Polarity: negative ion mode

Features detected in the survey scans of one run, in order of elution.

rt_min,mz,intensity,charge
18.63,481.858,7.1e4,-
18.63,367.695,6.1e4,-
18.63,368.066,5.0e4,-
18.65,359.892,6.8e5,-
18.65,400.904,1.1e5,-
18.65,506.794,7.3e4,-
18.65,438.866,6.2e4,-
18.65,441.105,5.5e4,-
18.65,547.828,6.2e5,-
18.65,825.232,5.4e5,-
18.65,124.972,3.1e5,-
18.65,789.744,2.9e5,3
18.65,719.100,2.9e5,-
18.65,692.787,2.7e5,-
18.65,931.197,2.6e5,-
18.65,100.002,2.1e5,-
18.65,683.779,2.1e5,-
18.65,191.951,1.8e5,-
18.65,228.948,1.8e5,-
18.65,162.970,1.8e5,-
18.65,163.994,1.5e5,-
18.65,72.535,8.5e4,-
18.65,121.959,7.8e4,-
18.65,348.057,7.5e4,-
18.65,417.863,6.9e4,-
18.65,269.040,6.5e4,-
18.68,203.987,4.5e5,-
18.68,123.004,1.6e5,-
18.68,971.696,1.1e5,-
18.68,306.923,9.9e4,-
18.68,101.013,9.1e4,-
18.68,694.805,8.1e4,-
18.68,394.853,6.7e4,-
18.70,294.774,1.2e5,-
18.70,400.663,1.1e5,-
18.70,334.739,1.1e5,-
18.70,162.954,4.6e5,-
18.70,122.963,2.2e5,-
18.70,182.924,1.3e5,-
18.70,336.891,9.3e4,-
18.70,390.924,5.9e4,-
18.70,486.855,5.0e4,-
18.70,440.622,4.9e4,-
18.72,228.842,2.2e5,-
18.73,188.931,2.7e5,-
18.73,294.891,1.9e5,-
18.73,356.886,1.0e5,-
18.73,135.945,6.8e4,-
18.73,246.930,6.2e4,-
18.73,438.866,6.0e4,-
18.73,538.821,5.1e4,-
18.75,294.918,1.6e5,-
18.75,372.894,1.4e5,-
18.75,266.929,1.1e5,-
18.75,347.865,9.8e4,-
18.75,96.978,9.3e4,-
18.75,76.200,8.5e4,-
18.75,643.801,5.2e4,-
18.75,418.866,5.2e4,-
18.75,269.041,4.9e4,-
18.77,229.024,2.1e5,-
18.77,228.838,1.1e5,-
18.77,400.651,6.5e4,-
18.77,335.910,6.3e4,-
18.77,167.015,5.8e4,-
18.77,507.335,4.8e4,-
18.80,122.973,2.2e5,-
18.80,166.965,1.1e5,-
18.80,394.853,7.8e4,-
18.80,322.889,6.6e4,-
18.80,294.767,5.8e4,-
18.80,354.860,4.7e4,-
18.82,655.292,5.9e4,-
18.82,228.917,1.7e5,-
18.82,162.907,1.6e5,-
18.82,838.398,1.1e5,-
18.82,200.958,9.1e4,-
18.82,412.887,7.2e4,-
18.85,122.963,1.6e5,-
18.85,122.932,1.1e5,-
18.85,979.348,1.0e5,-
18.85,825.063,7.6e4,-
18.85,354.893,6.5e4,-
18.87,229.028,6.2e4,-
18.87,803.407,5.8e4,-
18.87,334.734,5.4e4,-
18.92,188.933,1.4e5,-
18.92,808.064,7.7e4,-
18.92,188.870,7.4e4,-
18.92,162.970,4.9e4,-
18.95,232.925,5.0e4,-
18.95,958.683,4.6e4,-
18.97,138.942,5.1e5,-
18.97,408.856,3.4e5,1
18.97,375.870,2.5e5,1
18.97,726.752,2.3e5,-
18.97,673.771,1.8e5,1
18.97,693.767,1.6e5,1
18.97,746.748,1.5e5,-
18.97,567.803,1.1e5,1
